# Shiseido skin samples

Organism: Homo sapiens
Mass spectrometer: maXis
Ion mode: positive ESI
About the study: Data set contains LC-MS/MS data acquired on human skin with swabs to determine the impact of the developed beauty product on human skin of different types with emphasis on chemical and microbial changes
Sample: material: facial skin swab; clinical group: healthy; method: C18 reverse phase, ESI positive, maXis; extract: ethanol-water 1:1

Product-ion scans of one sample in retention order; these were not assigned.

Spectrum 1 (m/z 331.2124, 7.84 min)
145.0480 438 / 167.0622 1227 / 175.0284 433 / 178.0640 614 / 181.0369 548 / 184.8841 342 / 198.0823 4966 / 219.0564 1202 / 225.0661 473 / 225.1037 588 / 237.0645 679 / 251.0821 629 / 263.0821 1388 / 277.0988 689 / 281.0874 720 / 303.1820 397 / 307.1082 1665 / 309.1093 503 / 311.2950 2717 / 312.2925 1278 / 313.2871 770 / 331.2121 10000

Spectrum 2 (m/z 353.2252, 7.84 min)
145.0521 469 / 157.0207 403 / 167.0663 1605 / 175.0294 504 / 176.0667 576 / 189.0469 331 / 189.0756 474 / 198.0940 560 / 207.0545 428 / 211.0860 1044 / 219.0561 479 / 220.0942 1880 / 241.0484 336 / 251.0802 479 / 263.0775 958 / 287.1916 413 / 307.1085 1070 / 309.0948 433 / 311.2912 3025 / 349.3073 464 / 351.1299 1554 / 353.2252 10000

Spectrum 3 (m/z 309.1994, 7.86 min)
117.0669 247 / 135.0066 286 / 145.0166 427 / 145.0509 353 / 147.1016 315 / 163.0279 845 / 165.1276 369 / 176.0704 3474 / 181.0405 511 / 189.0402 363 / 207.0567 334 / 219.0544 1481 / 220.0488 234 / 237.0633 809 / 263.0765 1191 / 273.2674 427 / 281.0876 283 / 287.1946 257 / 289.0938 222 / 307.1096 1635 / 307.1585 238 / 309.1995 10000

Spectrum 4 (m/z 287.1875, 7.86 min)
110.9707 471 / 132.0437 1160 / 154.0570 9292 / 157.0193 459 / 163.0264 385 / 193.0341 534 / 204.0338 597 / 211.0524 408 / 213.0657 488 / 219.0491 2739 / 219.9684 683 / 220.0524 551 / 237.0605 809 / 238.0742 620 / 239.7892 304 / 251.0854 517 / 263.0801 3059 / 265.0782 500 / 265.1783 545 / 273.0370 327 / 281.0928 540 / 287.1867 10000

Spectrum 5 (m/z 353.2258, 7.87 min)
111.1226 876 / 145.0479 867 / 167.1754 639 / 177.0483 727 / 190.0813 981 / 193.0338 1086 / 198.0794 1156 / 207.0519 1445 / 211.0933 2661 / 219.0839 692 / 220.0946 814 / 221.0972 876 / 225.0634 701 / 259.0992 709 / 263.0777 1857 / 291.2299 858 / 307.1065 3914 / 311.2929 3125 / 312.2970 1681 / 313.7371 1121 / 351.1324 1838 / 353.2246 10000

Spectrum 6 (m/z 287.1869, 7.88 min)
134.0433 495 / 141.0500 762 / 154.0557 9395 / 156.0513 634 / 171.0346 406 / 175.0288 828 / 179.0214 645 / 189.0425 406 / 193.0448 962 / 193.1934 489 / 211.0472 639 / 219.0512 2179 / 237.0662 1957 / 238.0672 484 / 240.9124 495 / 261.1969 651 / 263.0467 539 / 263.0793 2617 / 265.1752 956 / 281.0974 1034 / 285.3016 500 / 287.1865 10000

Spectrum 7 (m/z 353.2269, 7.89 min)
154.0551 2124 / 176.0702 1116 / 183.1461 1019 / 195.1738 719 / 198.0773 1202 / 211.0954 794 / 220.1005 1556 / 240.9210 676 / 250.1550 933 / 263.0806 1427 / 263.2364 1137 / 289.0956 719 / 300.1912 719 / 307.1051 1212 / 311.2943 2693 / 331.3012 2124 / 333.1313 740 / 336.2949 590 / 351.1010 719 / 351.1299 869 / 351.3372 601 / 353.2245 10000

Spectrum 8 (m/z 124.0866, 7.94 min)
123.0928 1295 / 124.0865 10000

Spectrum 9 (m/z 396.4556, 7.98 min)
184.8895 147 / 205.1565 93 / 207.1803 90 / 214.2518 470 / 227.2455 87 / 228.2630 187 / 229.0544 77 / 233.1172 82 / 265.8985 59 / 273.2098 165 / 277.1010 94 / 329.2454 133 / 341.0450 150 / 362.8079 151 / 373.1901 107 / 373.8394 184 / 380.9157 100 / 384.4465 57 / 394.2141 53 / 396.4547 10000

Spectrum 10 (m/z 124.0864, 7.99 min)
107.0597 1020 / 124.0880 10000

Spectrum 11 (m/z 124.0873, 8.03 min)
123.0895 1121 / 124.0868 10000

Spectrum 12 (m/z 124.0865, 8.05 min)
95.4751 454 / 124.0869 10000

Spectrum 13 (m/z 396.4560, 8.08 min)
127.1450 160 / 179.1040 204 / 214.2495 204 / 215.2473 236 / 228.2695 685 / 243.1915 132 / 252.8427 116 / 300.8752 51 / 344.2733 81 / 374.2177 146 / 393.4184 169 / 394.2144 164 / 394.6773 111 / 396.4548 10000

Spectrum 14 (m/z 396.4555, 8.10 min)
109.0932 202 / 148.0471 186 / 191.0226 276 / 214.2635 236 / 228.2763 630 / 254.9841 194 / 264.8657 217 / 299.2777 278 / 311.8584 231 / 358.8063 163 / 361.7447 110 / 367.2051 169 / 370.1318 56 / 378.3377 141 / 393.9870 110 / 394.2371 270 / 396.4536 10000

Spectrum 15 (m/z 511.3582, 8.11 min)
125.0964 1742 / 177.1089 2612 / 210.1151 3096 / 239.1482 1968 / 245.1797 1903 / 287.1779 3547 / 311.2862 1581 / 320.8505 2225 / 379.2727 3420 / 451.3445 1548 / 458.7166 1484 / 462.7694 1936 / 468.8198 1548 / 473.3950 1807 / 486.4792 3743 / 495.4597 2290 / 498.4898 3677 / 507.4863 4419 / 508.3560 3420 / 509.3255 10000 / 509.3948 4226 / 509.6542 4387

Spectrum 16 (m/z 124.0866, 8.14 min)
123.0912 1215 / 124.0862 10000

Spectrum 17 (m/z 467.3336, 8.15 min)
231.2054 1307 / 239.1923 1146 / 256.1862 957 / 275.7336 1348 / 293.0968 1024 / 293.7957 566 / 345.2959 1334 / 348.8875 1105 / 412.8033 1226 / 420.7688 553 / 422.7999 660 / 444.2733 485 / 465.3721 714 / 467.3298 10000

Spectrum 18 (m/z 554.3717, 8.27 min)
111.1193 518 / 133.0845 1056 / 143.0838 393 / 153.1661 365 / 238.1542 345 / 269.0947 461 / 273.2547 542 / 281.2750 360 / 309.1479 345 / 311.2912 365 / 373.2127 379 / 379.3552 345 / 421.3343 499 / 430.3116 509 / 533.4190 494 / 538.0077 710 / 541.5005 389 / 543.8787 437 / 551.4210 499 / 551.9022 542 / 552.3884 442 / 554.3676 10000

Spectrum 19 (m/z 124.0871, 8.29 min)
123.0952 1260 / 124.0882 10000 / 124.1561 178 / 124.2666 184

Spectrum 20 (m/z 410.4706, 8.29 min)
95.9518 312 / 172.9922 309 / 214.2666 288 / 228.2697 223 / 332.8529 326 / 391.3478 117 / 392.3627 182 / 407.8280 223 / 410.4729 10000

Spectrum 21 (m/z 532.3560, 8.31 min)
89.0600 650 / 133.0818 406 / 140.1166 366 / 143.0861 375 / 177.1111 393 / 226.9524 293 / 341.3265 451 / 360.8482 492 / 380.1223 262 / 446.3873 266 / 450.8192 443 / 498.9891 370 / 512.8228 307 / 520.4409 257 / 523.0863 280 / 525.2920 623 / 528.0270 361 / 529.3862 537 / 530.3817 447 / 530.4185 293 / 530.7292 366 / 532.3576 10000

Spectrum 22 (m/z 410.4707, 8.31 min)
101.0668 244 / 121.0943 276 / 123.1193 373 / 196.1213 344 / 215.2534 247 / 216.2625 326 / 228.2681 262 / 362.8313 244 / 375.8687 186 / 394.1389 90 / 395.4157 129 / 410.4727 10000

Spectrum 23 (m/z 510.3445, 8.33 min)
83.0866 344 / 89.0589 757 / 177.1120 1116 / 189.1658 578 / 287.1596 656 / 320.1788 663 / 327.0812 351 / 332.1757 570 / 334.1811 921 / 373.2177 578 / 389.9317 578 / 392.8173 547 / 394.7921 554 / 401.1017 789 / 435.2180 492 / 471.3974 710 / 484.7151 531 / 491.2792 656 / 498.4971 898 / 499.8416 765 / 510.3476 10000

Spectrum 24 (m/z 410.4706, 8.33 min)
229.2693 166 / 242.2830 287 / 243.2939 231 / 253.1630 113 / 278.8965 136 / 384.3637 79 / 401.3615 108 / 404.9928 61 / 410.4734 10000

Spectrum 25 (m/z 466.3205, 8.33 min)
133.0830 588 / 163.0987 937 / 177.1161 937 / 283.2624 679 / 292.2317 771 / 341.3466 404 / 352.7939 881 / 360.8578 505 / 397.3877 964 / 418.8167 386 / 420.7889 579 / 452.2329 514 / 455.3798 836 / 463.3123 468 / 463.3501 606 / 466.3232 10000

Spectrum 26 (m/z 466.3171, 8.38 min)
133.0871 3389 / 255.2107 2167 / 276.1524 222 / 284.8134 1963 / 302.2301 352 / 303.1837 463 / 311.3028 1777 / 337.1048 1371 / 428.2596 1185 / 430.2458 889 / 448.7952 1555 / 456.3299 1204 / 463.3549 1926 / 466.3175 10000

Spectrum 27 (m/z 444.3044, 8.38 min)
82.9672 2382 / 107.9658 1171 / 123.0581 1643 / 269.0267 555 / 271.7428 1273 / 277.1364 493 / 302.8028 1581 / 408.4606 452 / 427.3519 1541 / 428.3553 1252 / 444.3083 10000

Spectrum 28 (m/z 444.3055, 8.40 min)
162.1240 5259 / 218.8954 2474 / 227.0214 4846 / 240.9079 4536 / 286.8197 4434 / 307.1727 5054 / 322.8680 3918 / 330.8117 3506 / 330.8505 3401 / 376.2191 2732 / 402.4016 1134 / 414.2087 5054 / 444.3042 10000

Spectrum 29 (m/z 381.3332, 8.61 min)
158.1188 1780 / 184.8838 1356 / 197.1250 1694 / 335.2884 966 / 379.2158 746 / 379.3144 2034 / 381.3342 10000

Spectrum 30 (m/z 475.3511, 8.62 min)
145.0848 2131 / 169.0361 1719 / 171.0138 1888 / 205.0491 1792 / 207.0206 2203 / 218.0649 1768 / 261.9797 1259 / 278.8940 2058 / 286.0263 2034 / 311.2929 10000 / 312.2957 2349 / 320.8625 1477 / 327.3895 2373 / 341.8427 1114 / 352.8041 1428 / 383.1709 1453 / 405.3615 2761 / 456.7886 1259 / 459.1086 1719 / 473.0402 1671 / 473.4269 1647 / 475.3532 9150

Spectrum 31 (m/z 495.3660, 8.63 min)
245.8949 246 / 283.0881 163 / 298.2185 204 / 317.0284 73 / 317.8221 256 / 335.8350 284 / 364.8286 239 / 383.8250 287 / 398.8372 222 / 437.2742 232 / 439.3143 97 / 458.3441 166 / 476.2538 173 / 476.4410 159 / 482.9408 433 / 493.3941 416 / 495.3648 10000

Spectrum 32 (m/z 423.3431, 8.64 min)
147.1093 1473 / 162.0515 772 / 191.1834 901 / 226.9536 1076 / 228.2615 702 / 240.9233 585 / 256.2976 585 / 257.2990 901 / 267.2671 246 / 300.8809 550 / 308.9070 795 / 310.8356 374 / 320.8472 702 / 342.8427 901 / 348.9428 1041 / 360.8502 690 / 362.8449 983 / 378.8671 842 / 396.7895 784 / 421.3267 292 / 423.3469 10000

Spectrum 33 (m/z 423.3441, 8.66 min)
209.1781 1074 / 214.2533 859 / 218.1460 599 / 227.2000 751 / 240.9197 1064 / 249.1272 778 / 254.9093 474 / 254.9555 358 / 254.9843 447 / 260.7236 447 / 261.8047 394 / 284.8270 1180 / 300.8885 528 / 301.8677 429 / 308.9187 465 / 309.9000 438 / 322.8197 483 / 357.2665 358 / 360.8438 376 / 376.8983 1207 / 394.7807 653 / 423.3461 10000

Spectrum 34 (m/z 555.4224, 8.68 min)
103.0774 333 / 158.0559 387 / 177.1073 420 / 219.9319 267 / 220.1753 329 / 222.2302 280 / 240.9213 300 / 251.2579 230 / 282.2806 370 / 295.2691 309 / 352.7990 300 / 369.3138 383 / 410.9494 284 / 423.3524 465 / 463.8286 230 / 472.9943 255 / 537.5447 239 / 538.4926 304 / 539.4598 325 / 552.5626 337 / 553.4214 498 / 555.4229 10000

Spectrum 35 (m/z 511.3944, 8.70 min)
211.2064 430 / 250.2514 360 / 257.2717 478 / 340.8028 142 / 342.8347 430 / 345.2747 324 / 347.2157 112 / 349.2549 354 / 354.2600 378 / 414.7635 560 / 422.7946 360 / 426.7941 413 / 473.3446 342 / 505.5271 147 / 506.5842 218 / 509.1439 525 / 509.4536 366 / 511.3927 10000

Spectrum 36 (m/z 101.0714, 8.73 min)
101.0285 1884 / 101.0697 10000 / 101.1957 1281

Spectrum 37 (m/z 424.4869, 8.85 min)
90.9752 657 / 173.0949 423 / 180.9134 215 / 185.0086 476 / 191.0281 134 / 196.8602 389 / 214.2525 496 / 222.9052 208 / 240.9282 1160 / 243.9169 490 / 256.2975 563 / 257.3091 436 / 342.8336 382 / 351.3293 597 / 360.8491 1180 / 391.0585 382 / 405.3682 523 / 409.3529 94 / 421.3558 114 / 424.4872 10000

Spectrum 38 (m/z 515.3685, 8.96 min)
119.0861 759 / 126.0553 1235 / 177.1133 516 / 229.1256 759 / 239.1443 1012 / 299.2959 1042 / 356.8367 718 / 374.0096 294 / 382.8286 202 / 420.8144 638 / 451.8176 364 / 512.8562 709 / 513.2944 1144 / 513.3838 557 / 513.4213 486 / 513.8157 233 / 515.3688 10000

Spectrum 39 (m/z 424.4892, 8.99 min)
173.0395 439 / 218.9484 139 / 222.9014 162 / 240.9198 376 / 243.2867 358 / 254.2820 474 / 256.3033 671 / 280.9005 330 / 308.8639 318 / 353.6833 659 / 360.8495 653 / 364.2898 352 / 376.8902 757 / 424.4856 10000

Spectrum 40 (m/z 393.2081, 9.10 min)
90.9962 928 / 99.1132 835 / 158.9669 1116 / 206.0289 945 / 208.8115 520 / 208.9158 844 / 226.9503 426 / 377.3856 588 / 382.1728 690 / 391.1324 332 / 393.2102 10000

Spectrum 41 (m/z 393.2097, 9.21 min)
82.9442 506 / 158.9627 1068 / 226.9563 983 / 295.0152 997 / 348.0106 857 / 388.9242 492 / 391.2454 1082 / 393.2065 10000

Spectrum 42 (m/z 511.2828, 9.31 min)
95.0874 599 / 103.0744 522 / 142.9384 10000 / 144.9329 392 / 160.9490 2267 / 226.9035 315 / 255.2291 451 / 264.2596 338 / 273.1843 433 / 274.1843 410 / 289.1327 285 / 353.1329 1620 / 354.1292 362 / 420.8067 338 / 466.2308 220 / 466.3890 516 / 470.1672 421 / 493.4879 243 / 508.4480 410 / 509.4359 320 / 511.2828 2729

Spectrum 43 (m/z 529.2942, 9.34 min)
142.9380 10000 / 143.9421 479 / 158.9113 536 / 160.9439 861 / 300.2871 409 / 363.9301 529 / 366.8532 578 / 370.2415 331 / 507.8738 338 / 510.4300 465 / 511.2833 4507 / 512.2881 1115 / 513.2616 324 / 527.3843 790

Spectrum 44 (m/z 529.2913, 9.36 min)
97.1034 570 / 142.9373 10000 / 144.9347 2081 / 158.9100 687 / 160.9458 1126 / 176.9203 460 / 226.9492 508 / 309.2550 392 / 344.8029 439 / 485.3293 419 / 486.3958 515 / 497.2048 419 / 509.7840 364 / 511.2834 5879 / 511.5372 467 / 512.2769 646 / 512.3192 584 / 513.2885 611 / 514.2863 481 / 527.2584 817 / 527.3032 439 / 529.2988 1737

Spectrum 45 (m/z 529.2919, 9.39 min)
142.8827 414 / 142.9391 10000 / 142.9719 600 / 144.9409 755 / 149.1349 629 / 158.1021 829 / 160.9480 3420 / 162.9454 600 / 221.1336 666 / 322.8691 444 / 383.3723 518 / 493.4088 629 / 511.2767 6890 / 511.6696 637 / 512.2852 2769 / 513.2889 918 / 514.3994 622 / 517.3354 392 / 527.2561 873 / 527.2824 777 / 527.3884 792 / 529.2901 1614

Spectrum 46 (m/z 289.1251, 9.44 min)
143.1056 6599 / 234.1555 6599 / 261.1365 7131 / 287.1021 7238 / 287.1637 10000 / 287.1994 5107 / 287.2628 1809

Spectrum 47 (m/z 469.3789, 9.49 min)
104.9136 2810 / 174.1242 2676 / 237.1584 535 / 287.1752 2441 / 330.9893 635 / 383.1666 1940 / 467.2456 2441 / 467.3266 1672 / 467.3675 2307 / 469.3807 10000

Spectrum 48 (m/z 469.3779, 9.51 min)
329.2515 615 / 466.5464 1086 / 467.2050 688 / 469.3793 10000

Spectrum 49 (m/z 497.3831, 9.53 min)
127.1090 636 / 190.1673 524 / 261.1178 850 / 313.2834 584 / 325.8309 490 / 453.3379 498 / 497.3804 10000

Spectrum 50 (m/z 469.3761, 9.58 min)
222.9057 1317 / 232.8938 607 / 236.0096 1404 / 298.9174 1040 / 299.9105 867 / 362.8245 710 / 369.3543 1213 / 381.8327 815 / 387.2903 867 / 391.8145 537 / 422.8084 1005 / 452.4948 797 / 463.9809 624 / 469.3795 10000

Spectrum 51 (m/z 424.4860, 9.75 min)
158.9784 275 / 190.9052 470 / 214.2520 289 / 222.9125 1028 / 240.9086 389 / 241.9174 537 / 242.9107 289 / 256.2784 322 / 286.9063 1095 / 300.8800 410 / 301.8740 611 / 308.9349 1142 / 355.1816 336 / 376.8834 544 / 378.8541 497 / 382.0790 383 / 422.2063 430 / 422.3082 403 / 422.4023 443 / 424.4850 10000

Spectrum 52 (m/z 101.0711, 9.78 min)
100.1104 886 / 101.0720 10000 / 101.1074 978 / 101.1340 1059

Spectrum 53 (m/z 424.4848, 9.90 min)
213.1370 514 / 214.2500 333 / 222.9076 660 / 240.9179 1611 / 242.9090 420 / 244.8882 391 / 258.8895 414 / 280.9094 374 / 283.8753 549 / 308.9006 683 / 310.8304 549 / 328.8482 467 / 342.8445 852 / 360.8494 1442 / 360.9567 584 / 361.8449 450 / 376.8989 362 / 377.8819 345 / 378.8570 526 / 379.8611 414 / 395.2184 438 / 424.4877 10000

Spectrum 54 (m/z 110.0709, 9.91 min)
109.0761 1501 / 110.0692 10000 / 110.1360 382

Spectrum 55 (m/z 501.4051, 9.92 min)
200.9299 334 / 226.9466 276 / 227.9497 235 / 252.8726 359 / 282.2805 231 / 283.8713 334 / 301.8770 202 / 302.8773 297 / 322.8722 651 / 324.8606 293 / 362.9267 206 / 368.8613 186 / 390.8560 499 / 406.8588 285 / 420.8089 482 / 433.8022 223 / 437.8919 363 / 438.8690 198 / 440.8248 289 / 498.4314 231 / 498.6051 759 / 501.4042 10000

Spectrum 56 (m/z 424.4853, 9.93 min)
140.0673 557 / 222.9133 949 / 228.2709 374 / 229.2693 465 / 240.9166 1476 / 242.9158 331 / 244.8884 606 / 264.8927 410 / 308.9048 2983 / 310.8350 533 / 312.1882 410 / 342.8536 1433 / 343.3163 367 / 348.9027 1041 / 356.9751 410 / 359.8537 386 / 360.8556 1292 / 376.4508 367 / 376.9006 864 / 377.0463 459 / 380.8628 441 / 424.4907 10000

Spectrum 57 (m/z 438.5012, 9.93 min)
189.0414 938 / 238.8889 811 / 256.8985 1351 / 257.3121 1065 / 262.0688 1049 / 303.0520 1097 / 322.8637 938 / 391.8490 540 / 392.8635 1542 / 438.5037 10000

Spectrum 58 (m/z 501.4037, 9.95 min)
158.9630 1564 / 159.9713 500 / 177.1080 500 / 226.9507 9468 / 227.9543 948 / 244.9721 506 / 264.2658 391 / 322.8667 1172 / 322.8957 615 / 323.8773 379 / 344.8360 586 / 362.8633 615 / 362.9232 2971 / 368.8896 396 / 390.8518 1604 / 412.8479 655 / 430.9254 420 / 432.1095 420 / 436.8630 730 / 498.6058 471 / 498.9384 546 / 501.4028 10000

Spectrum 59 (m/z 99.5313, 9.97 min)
76.9314 368 / 79.0172 3733 / 88.0239 9888 / 89.0194 591 / 91.0273 671 / 96.0110 959 / 97.0038 487 / 97.0284 10000 / 97.9479 457

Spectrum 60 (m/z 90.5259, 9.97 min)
79.0171 9180 / 80.6618 670 / 88.0237 10000 / 88.5150 1279 / 89.0140 879 / 90.5253 939
